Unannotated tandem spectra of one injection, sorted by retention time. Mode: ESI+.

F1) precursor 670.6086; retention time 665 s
big peaks, >50%: 670.610. mid-size peaks, 15-50%: 386.338 387.341 668.599. small peaks, <15%: 245.008 603.564 262.279 526.365 667.574 667.343 584.946 544.435 545.991 575.515 125.085 668.377 629.016 189.136 414.371 503.510 341.192 603.039 390.797.

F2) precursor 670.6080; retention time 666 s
big peaks, >50%: 670.607 386.344. small peaks, <15%: 387.342 485.376 209.076 367.206 293.138 95.087 575.486 667.662 647.416 388.354 178.093 158.962 415.375 608.491 626.538 423.343 627.350 627.272 337.161 386.785 300.247 668.405 603.530 563.013 668.654 667.569.

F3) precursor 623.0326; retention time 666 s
big peaks, >50%: 623.035 540.008 558.012. mid-size peaks, 15-50%: 477.986 475.989 393.969 309.951. small peaks, <15%: 333.950 290.922 411.386 415.962 455.979 331.917 195.071 415.028 331.943 469.000 189.126 331.976 352.954 268.984 413.970 354.935 249.897 477.913 455.943 332.933 349.967.

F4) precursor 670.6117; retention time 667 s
big peaks, >50%: 386.342 670.608. small peaks, <15%: 387.343 668.575 667.441 640.943 159.116 259.247 392.417 386.304 155.087 368.285.

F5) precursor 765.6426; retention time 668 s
big peaks, >50%: 762.626. mid-size peaks, 15-50%: 763.631 498.377 500.392 499.383 236.147 502.413 761.611 481.374. small peaks, <15%: 763.530 237.159 765.639 480.350 501.398 762.531 763.873 625.533 482.382 480.381 237.178 265.243 198.979 499.536 162.107 484.400 298.945 480.234 762.781.

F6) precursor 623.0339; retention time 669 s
big peaks, >50%: 623.034 540.011. mid-size peaks, 15-50%: 351.965 541.012 477.992 393.973 558.016 415.973 475.997 476.021. small peaks, <15%: 289.948 242.954 334.940 457.002 392.036 162.965 111.048 176.983 394.966 477.026 188.003 484.946 165.942 455.928 289.995 290.930 538.520 427.995.

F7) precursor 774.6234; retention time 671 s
big peaks, >50%: 774.622. mid-size peaks, 15-50%: 772.612. small peaks, <15%: 125.084 494.383 187.044 229.051 199.095 471.341 668.029 203.150 728.043 685.149 733.589 184.074 463.224 675.459 235.993 309.296 665.668 203.030 771.602 239.171 688.548 601.496 764.248 653.582 669.562 739.411.

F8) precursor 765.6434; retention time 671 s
big peaks, >50%: 763.622 762.620 500.393. mid-size peaks, 15-50%: 236.148 498.377 761.623 499.380 765.641 501.399 482.379 763.521 502.410. small peaks, <15%: 144.105 164.007 481.367 763.876 200.127 503.418 237.152 625.502 120.968 480.371 723.493 499.305 652.755 384.225 485.392 507.268.

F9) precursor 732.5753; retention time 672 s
big peaks, >50%: 474.380 498.379. mid-size peaks, 15-50%: 236.148 456.364 480.363. small peaks, <15%: 645.500 162.120 472.355 475.395 144.099.

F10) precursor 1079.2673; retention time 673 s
big peaks, >50%: 1077.249 1079.264. mid-size peaks, 15-50%: 357.066 374.107 299.057 268.981 430.085. small peaks, <15%: 478.670 1076.767 356.069 281.049 341.015 373.102 874.539 223.066 458.962 301.071 298.084 341.953 376.065 407.161 446.124 504.341 1077.525 1076.506.

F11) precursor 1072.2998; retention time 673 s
big peaks, >50%: 355.071. mid-size peaks, 15-50%: 445.118 371.109 430.084 429.095 341.018 356.087 359.031 372.106 239.089 415.053 299.063 285.009 297.097 351.051 300.057 431.103. small peaks, <15%: 247.253 150.048 906.634 357.020 299.036 286.005 415.026 416.042 429.032 211.003 357.056.

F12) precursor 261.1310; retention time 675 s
big peaks, >50%: 261.132. mid-size peaks, 15-50%: 201.110. small peaks, <15%: 245.866 148.097 151.032 136.087 186.051 190.094.

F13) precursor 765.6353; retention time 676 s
big peaks, >50%: 236.147 500.387 762.619 498.387 763.628. mid-size peaks, 15-50%: 761.609 765.634 502.406 498.341 237.150 499.364 501.401 482.396 723.491 481.355. small peaks, <15%: 184.075 483.383 603.469 499.427 144.097 264.235 192.019 137.135 673.567 291.174 397.345 120.967 265.237.

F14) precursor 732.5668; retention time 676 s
big peaks, >50%: 474.379. mid-size peaks, 15-50%: 498.378 236.150 480.363. small peaks, <15%: 456.367 162.114 496.368 475.384 472.365.

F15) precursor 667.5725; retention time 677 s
big peaks, >50%: 386.339. mid-size peaks, 15-50%: 386.265 485.355 198.131 387.350 667.564. small peaks, <15%: 363.205 387.317 603.556 442.265 355.176 153.162 445.011 303.169 310.313 387.054 422.208 606.004 665.551 567.263 622.051 622.349 664.623 629.407 664.674 386.960.

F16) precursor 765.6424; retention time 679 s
big peaks, >50%: 762.624 500.391 763.626. mid-size peaks, 15-50%: 236.147 498.383 761.616 765.638 501.392 502.405. small peaks, <15%: 120.967 499.376 195.013 480.361 482.371 481.379 164.010 625.501 763.872 481.349 187.080 763.507 474.377 604.527 237.152 763.017 484.383 218.137 625.542.

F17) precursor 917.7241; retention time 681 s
big peaks, >50%: 917.736. mid-size peaks, 15-50%: 319.228 637.478 243.211 766.482 638.477 639.475 268.061. small peaks, <15%: 667.699 780.569 801.936 545.357 388.314 800.619 857.810 915.703 750.530 460.545 481.233 616.287 809.558 915.769 915.230 611.002 579.515 838.287 758.593 915.172.

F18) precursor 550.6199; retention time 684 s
big peaks, >50%: 550.627. mid-size peaks, 15-50%: 385.382 417.317 245.133. small peaks, <15%: 199.028 310.311 167.038 117.958 301.024 298.344 319.052 371.194 548.576 321.160 360.944 524.988 547.481 484.936.

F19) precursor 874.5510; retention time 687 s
big peaks, >50%: 806.564. mid-size peaks, 15-50%: 623.502 146.982 808.578 807.570 747.502 624.500 601.514 809.597 810.630 163.152 409.270 807.952 625.483. small peaks, <15%: 869.872 746.511 333.154 871.677 749.499 456.282 493.014 717.426 740.428 750.501 524.323 663.464 563.493 748.475.

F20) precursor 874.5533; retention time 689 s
big peaks, >50%: 146.983 806.565 623.496 747.492. mid-size peaks, 15-50%: 807.568 748.488 601.524 808.582 748.542 524.299. small peaks, <15%: 872.572 151.110 624.491 846.588 874.542 872.505 184.074 606.232 602.540 749.695 747.590 628.235 701.432 863.528 243.073 625.558 810.573 809.579.

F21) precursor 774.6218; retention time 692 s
big peaks, >50%: 774.618. small peaks, <15%: 184.068 124.089 399.335 406.184 615.029 194.997 355.067 772.576 336.225 772.622 498.376 771.593 650.833 578.524 772.676 177.166 222.185 489.384 510.205 586.483 772.479 185.078 436.239 770.594 356.062 420.270 513.392.

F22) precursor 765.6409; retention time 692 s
big peaks, >50%: 762.622 763.619 500.394. mid-size peaks, 15-50%: 499.381 236.150 498.378 765.642 761.609 502.410 762.497 762.691 763.539. small peaks, <15%: 501.398 195.006 625.520 164.012 482.378 500.335 503.407 763.721 604.550 597.476 685.979 237.154 235.175 120.966 481.364 215.164.

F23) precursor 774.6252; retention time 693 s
big peaks, >50%: 774.627. small peaks, <15%: 772.608 294.184 495.351 721.467 195.008 495.396 564.371 201.140 711.528 715.647 308.302 684.552 468.229 416.232 641.521 281.013 462.758 636.549 627.464 355.071 492.175 772.495 282.275 772.436 544.434 637.552 701.337.

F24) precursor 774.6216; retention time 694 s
big peaks, >50%: 774.619. small peaks, <15%: 495.379 184.076 239.097 207.103 713.646 552.996 124.084 732.990 355.175 236.152 772.613 755.457 355.099 733.065 464.219 97.064 687.476 392.259 704.255 732.003 494.390 675.454 728.431 753.489 756.687 221.154 492.357.

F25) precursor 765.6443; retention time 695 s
big peaks, >50%: 762.618 763.625 500.391. mid-size peaks, 15-50%: 499.380 498.384 761.607 765.635 501.393 236.150 763.531 482.379 502.411 164.008 144.106 480.363. small peaks, <15%: 762.530 762.493 603.556 194.007 625.523 503.417 761.815 674.526 763.847 222.132 484.401 481.256 575.519.

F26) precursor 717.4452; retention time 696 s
big peaks, >50%: 437.181 437.201 461.198 579.536 124.941 194.970 115.113 577.508 578.468. mid-size peaks, 15-50%: 462.225 361.311 142.948 198.969 631.508 240.212 653.951 455.210 292.296 313.100 374.236 673.984 462.955 523.409 676.975 597.495 456.318 366.952 656.443.

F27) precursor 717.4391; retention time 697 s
big peaks, >50%: 717.443. mid-size peaks, 15-50%: 461.200 437.201. small peaks, <15%: 563.332 463.324 199.920 462.192 615.508 623.509 463.206 286.013 115.959 464.200 701.076 577.522 405.339 630.907 715.431 675.573 700.363 680.986 715.680 437.361 649.411.

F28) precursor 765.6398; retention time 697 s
big peaks, >50%: 762.623 500.396 763.634 499.383. mid-size peaks, 15-50%: 765.640 501.405 236.150 498.378 761.618 482.377 481.370 237.158 502.410 164.009. small peaks, <15%: 120.967 762.533 501.366 395.315 144.104 625.510 763.543 762.746 480.369 237.976 724.469 483.391 674.549 499.281.

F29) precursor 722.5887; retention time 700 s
big peaks, >50%: 722.591. mid-size peaks, 15-50%: 460.373 236.150 130.085 131.089 300.139 498.371 677.284 719.489. small peaks, <15%: 561.474 149.131 461.379 651.425 720.456 718.464 719.561 102.095 487.155 173.152 121.088 265.246 475.402 720.564 480.360 602.534 460.452 679.012 463.235.

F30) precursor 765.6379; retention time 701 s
big peaks, >50%: 763.622 762.621 500.389 498.388. mid-size peaks, 15-50%: 499.385 236.148 761.609 765.640 501.400. small peaks, <15%: 480.363 482.386 502.414 503.409 120.969 625.514 164.008 674.536 481.382 500.346 483.381 762.499 763.502 437.388 206.145 350.321 144.104 763.833 499.094.

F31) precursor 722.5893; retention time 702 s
big peaks, >50%: 722.588 460.363. mid-size peaks, 15-50%: 236.151 461.210 364.275 498.380 719.596 578.532 108.090 264.240 393.418 484.356. small peaks, <15%: 624.504 102.054 299.040 463.219 434.452 206.150 461.356 623.517 322.304 719.430 289.242 487.383 309.289 485.352 446.391 584.508.

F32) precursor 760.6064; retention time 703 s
big peaks, >50%: 760.609 498.376 671.525. mid-size peaks, 15-50%: 499.382 672.525 236.151 758.585 184.076 500.394. small peaks, <15%: 480.369 684.562 673.534 685.558 185.079 482.383 501.394 144.105.

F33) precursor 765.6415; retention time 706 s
big peaks, >50%: 762.621 763.627 498.376 499.386 236.150. mid-size peaks, 15-50%: 500.392 761.616 502.403 765.641 501.397 481.372 144.107. small peaks, <15%: 762.508 195.004 182.152 763.869 503.417 164.010 483.387 200.118 723.476 513.260 500.566 708.501 734.558 763.508 480.377 623.505.

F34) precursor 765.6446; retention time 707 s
big peaks, >50%: 762.620 763.625 498.380. mid-size peaks, 15-50%: 500.402 499.386 765.649 236.150 501.404 502.406 761.619 480.363 237.156. small peaks, <15%: 503.406 763.500 120.967 238.159 603.548 101.077 482.393 481.370 95.086 113.101 578.538 577.504 146.983 675.554 204.121 128.113.

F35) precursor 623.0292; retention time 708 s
big peaks, >50%: 623.031 477.990 540.002. mid-size peaks, 15-50%: 558.027 475.990 621.416 415.978 328.948 395.971 279.861 229.946 541.016 413.930 353.959 413.988 455.989 457.973 334.940 204.978 329.957 287.947 457.006 331.963 478.992 377.786 364.355. small peaks, <15%: 292.914 390.236.

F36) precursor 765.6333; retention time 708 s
big peaks, >50%: 762.618 763.631. mid-size peaks, 15-50%: 498.375 501.393 502.410 765.642 500.393 236.150 499.390 761.619 480.362 237.149. small peaks, <15%: 503.425 164.009 195.004 674.551 762.503 603.538 190.968 483.393 683.504 459.260 481.387 482.371 626.517 441.226 763.838 734.645.

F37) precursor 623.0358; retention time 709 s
big peaks, >50%: 540.006 623.032. mid-size peaks, 15-50%: 475.995 477.989 393.976 558.014 331.956 456.001 267.943 540.993 263.945. small peaks, <15%: 292.947 290.916 342.194 185.946 353.954 411.981 269.996 581.848 173.084 395.958 269.935 619.545 191.958 533.303 116.971 233.006 336.948.

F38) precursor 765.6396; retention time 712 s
big peaks, >50%: 762.621 763.622. mid-size peaks, 15-50%: 500.393 498.383 236.152 499.382 502.414 765.644 501.396 761.603. small peaks, <15%: 237.152 480.362 482.382 484.401 481.370 352.275 504.413 164.013 95.101 674.511 762.441 144.100 503.418 167.978 603.536 200.130 745.186 604.547.

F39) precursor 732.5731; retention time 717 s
big peaks, >50%: 474.380. mid-size peaks, 15-50%: 498.376 236.153 456.371 480.371. small peaks, <15%: 144.102 732.576 475.375 645.541 375.233 337.178 608.644 474.253.

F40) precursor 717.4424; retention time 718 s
big peaks, >50%: 717.444 433.306 434.315. mid-size peaks, 15-50%: 715.569 461.204 142.950 124.937 282.084 437.206 121.073 577.512. small peaks, <15%: 604.081 119.087 461.048 715.407 413.398 201.137 583.271 435.310 617.034 440.236 687.507 714.380 107.088 647.504 463.221 465.414 567.469.

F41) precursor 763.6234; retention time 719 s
big peaks, >50%: 760.607 498.378 761.613 500.393 763.626 499.381. mid-size peaks, 15-50%: 236.149 480.372 672.532 673.541 501.388 674.537. small peaks, <15%: 184.072 482.383 237.156 481.374 144.102 686.560 759.619 502.405 167.985 186.081 162.112 503.414 761.710 422.325 113.059 498.277.

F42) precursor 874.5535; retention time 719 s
big peaks, >50%: 806.561 807.576. mid-size peaks, 15-50%: 623.509 748.487 808.561 808.599 146.978 747.511 624.504 872.712 116.973 872.550 167.995 621.482 810.991 625.526 588.473 601.527. small peaks, <15%: 872.596 603.518 750.505 749.522 808.458 583.268 198.985 626.548 698.706 806.445.

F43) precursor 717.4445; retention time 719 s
big peaks, >50%: 433.306. mid-size peaks, 15-50%: 717.454 715.558 461.200 434.321 462.209. small peaks, <15%: 577.496 437.203 463.224 142.950 381.153 323.237 713.585 599.088 136.108 378.317 185.092 623.484 577.443 482.950 145.020 457.237 578.523 454.977 519.043 715.500 627.415 451.318.

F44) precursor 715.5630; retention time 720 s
big peaks, >50%: 433.305 715.555. mid-size peaks, 15-50%: 434.308. small peaks, <15%: 461.204 437.201 109.034 694.647 124.938 697.563 251.125 643.594 671.971 142.945 282.259 306.172 377.014 101.067 475.385 436.271 451.316 655.964 713.356 273.175 414.300 712.940 645.536 677.572 405.317.

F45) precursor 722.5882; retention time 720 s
big peaks, >50%: 722.583. mid-size peaks, 15-50%: 460.361 236.149 498.374 305.247 102.055. small peaks, <15%: 474.383 578.518 222.139 164.012 187.144 486.400 685.429 552.352 629.355 236.125 500.376 720.453 124.930 461.368 417.249 238.155 257.217 579.525 718.439 604.526 625.506 719.449.

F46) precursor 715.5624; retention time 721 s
big peaks, >50%: 433.308. mid-size peaks, 15-50%: 715.568. small peaks, <15%: 434.309 461.207 437.205 433.721 461.266 433.364 711.595 476.374 429.346 435.320 671.469 144.119 287.145 435.189 191.183 408.167 666.328 278.985 712.346 575.516 194.974 599.504.

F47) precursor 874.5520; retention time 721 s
big peaks, >50%: 806.570. mid-size peaks, 15-50%: 623.504 747.484 808.576 807.586 748.500 758.622 146.978. small peaks, <15%: 308.307 282.994 737.601 601.521 802.516 736.594 283.015 289.117 625.564 739.415 602.504 750.528 273.122 300.058 871.551 467.247 603.521 625.528 601.440 610.199.

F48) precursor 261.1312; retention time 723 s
big peaks, >50%: 261.131. mid-size peaks, 15-50%: 243.122. small peaks, <15%: 184.111 150.067 189.094 220.085 218.034.

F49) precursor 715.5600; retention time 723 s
big peaks, >50%: 433.308. mid-size peaks, 15-50%: 434.315 715.552. small peaks, <15%: 437.209 697.558 305.184 461.204 713.330 123.117 713.591 713.662 617.468 237.150 343.163.

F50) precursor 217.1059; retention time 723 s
big peaks, >50%: 217.106. mid-size peaks, 15-50%: 161.115. small peaks, <15%: 204.859 215.087 187.134 128.046 168.109.

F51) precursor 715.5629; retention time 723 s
big peaks, >50%: 433.305. mid-size peaks, 15-50%: 715.564 461.203. small peaks, <15%: 437.206 434.293 577.512 142.948 144.092 578.442 239.241 509.056 433.439 163.149 236.157 713.407 97.095 711.544 711.735 697.558 463.105.

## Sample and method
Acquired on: maXis
Method: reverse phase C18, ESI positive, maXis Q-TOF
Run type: blank
Dataset: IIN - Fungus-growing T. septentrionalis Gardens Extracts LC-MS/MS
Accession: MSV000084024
